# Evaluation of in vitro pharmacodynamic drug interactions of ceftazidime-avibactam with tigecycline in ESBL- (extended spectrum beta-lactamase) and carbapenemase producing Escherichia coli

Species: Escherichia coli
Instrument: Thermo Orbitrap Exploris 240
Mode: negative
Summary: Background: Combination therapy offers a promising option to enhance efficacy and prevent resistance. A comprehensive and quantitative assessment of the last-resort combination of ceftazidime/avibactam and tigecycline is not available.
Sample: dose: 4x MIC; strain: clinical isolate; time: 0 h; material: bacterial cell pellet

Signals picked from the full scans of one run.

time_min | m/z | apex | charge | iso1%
0.72 | 353.343 | 6.9e5 | 1 | 24
0.72 | 389.291 | 6.1e5 | 1 | 28
0.72 | 408.214 | 6.1e5 | - | -
0.72 | 359.281 | 2.1e5 | - | -
0.72 | 412.344 | 2.1e5 | - | -
0.72 | 379.322 | 2.0e5 | - | -
0.73 | 233.155 | 2.1e6 | 1 | 14
0.73 | 248.166 | 1.6e6 | - | -
0.73 | 221.155 | 8.7e5 | 1 | 17
0.73 | 453.395 | 6.9e5 | - | -
0.73 | 422.230 | 4.7e5 | - | -
0.73 | 408.206 | 4.3e5 | - | -
0.73 | 367.232 | 4.3e5 | - | -
0.73 | 281.212 | 3.6e5 | - | -
0.73 | 372.312 | 3.6e5 | - | -
0.73 | 349.242 | 3.4e5 | - | -
0.73 | 387.276 | 3.1e5 | - | -
0.73 | 437.241 | 3.1e5 | - | -
0.73 | 320.162 | 2.9e5 | - | -
0.73 | 383.353 | 2.8e5 | - | -
0.73 | 815.543 | 2.6e5 | - | -
0.73 | 417.251 | 2.6e5 | - | -
0.73 | 435.315 | 2.5e5 | - | -
0.73 | 255.124 | 2.1e5 | - | -
0.73 | 262.181 | 2.1e5 | - | -
0.73 | 375.312 | 1.7e5 | - | -
0.73 | 329.234 | 1.7e5 | - | -
0.73 | 419.284 | 1.4e5 | - | -
0.73 | 445.354 | 1.1e5 | - | -
0.74 | 293.180 | 1.8e6 | - | -
0.74 | 379.253 | 1.4e6 | 1 | 22
0.74 | 309.280 | 1.1e6 | 1 | 28
0.74 | 337.206 | 1.1e6 | 1 | 19
0.74 | 658.516 | 9.5e5 | 1 | 47
0.74 | 337.311 | 9.3e5 | 1 | 26
0.74 | 381.338 | 7.1e5 | - | -
0.74 | 321.210 | 6.8e5 | - | -
0.74 | 254.140 | 6.2e5 | - | -
0.74 | 700.436 | 5.2e5 | - | -
0.74 | 225.150 | 4.9e5 | - | -
0.74 | 714.452 | 4.4e5 | - | -
0.74 | 787.512 | 4.4e5 | - | -
0.74 | 167.144 | 4.0e5 | - | -
0.74 | 317.270 | 3.6e5 | - | -
0.74 | 322.166 | 3.5e5 | - | -
0.74 | 489.325 | 2.9e5 | - | -
0.74 | 439.379 | 2.6e5 | - | -
0.74 | 421.299 | 2.5e5 | - | -
0.74 | 403.289 | 2.4e5 | - | -
0.74 | 197.097 | 2.4e5 | - | -
0.74 | 407.284 | 2.2e5 | - | -
0.74 | 435.225 | 2.1e5 | - | -
0.74 | 656.500 | 2.0e5 | - | -
0.74 | 403.270 | 2.0e5 | - | -
0.74 | 333.229 | 1.9e5 | - | -
0.74 | 367.322 | 1.9e5 | - | -
0.74 | 315.254 | 1.8e5 | - | -
0.74 | 399.348 | 1.8e5 | - | -
0.74 | 371.244 | 1.7e5 | - | -
0.74 | 329.270 | 1.7e5 | - | -
0.75 | 309.174 | 2.1e6 | 1 | 14
0.75 | 319.231 | 1.7e6 | 1 | 27
0.75 | 193.087 | 1.6e6 | - | -
0.75 | 410.222 | 1.4e6 | 1 | 26
0.75 | 120.901 | 1.1e6 | - | -
0.75 | 353.201 | 9.9e5 | - | -
0.75 | 295.264 | 9.6e5 | 1 | 33
0.75 | 134.895 | 8.9e5 | - | -
0.75 | 381.232 | 8.3e5 | 1 | 23
0.75 | 567.536 | 6.7e5 | - | -
0.75 | 240.059 | 6.6e5 | - | -
0.75 | 355.322 | 4.9e5 | - | -
0.75 | 191.108 | 4.8e5 | - | -
0.75 | 426.217 | 4.4e5 | - | -
0.75 | 461.294 | 3.9e5 | - | -
0.75 | 417.212 | 3.6e5 | - | -
0.75 | 70.817 | 3.6e5 | - | -
0.75 | 377.237 | 3.4e5 | - | -
0.75 | 224.028 | 3.4e5 | - | -
0.75 | 259.228 | 3.2e5 | - | -
0.75 | 337.185 | 2.6e5 | - | -
0.75 | 525.489 | 2.6e5 | - | -
0.75 | 373.260 | 2.5e5 | - | -
0.75 | 393.268 | 2.5e5 | - | -
0.75 | 375.276 | 2.4e5 | - | -
0.75 | 411.348 | 2.4e5 | - | -
0.75 | 405.213 | 2.2e5 | - | -
0.75 | 219.103 | 2.1e5 | - | -
0.75 | 401.218 | 2.0e5 | - | -
0.75 | 295.166 | 2.0e5 | - | -
0.75 | 623.598 | 2.0e5 | - | -
0.75 | 337.275 | 2.0e5 | - | -
0.75 | 183.011 | 1.8e5 | - | -
0.75 | 425.400 | 1.6e5 | - | -
0.75 | 306.146 | 1.6e5 | - | -
0.76 | 351.221 | 1.5e6 | 1 | 20
0.76 | 539.504 | 1.1e6 | 1 | 40
0.76 | 630.485 | 1.0e6 | 1 | 42
0.76 | 249.150 | 8.9e5 | - | -
0.76 | 353.306 | 6.7e5 | 1 | 22
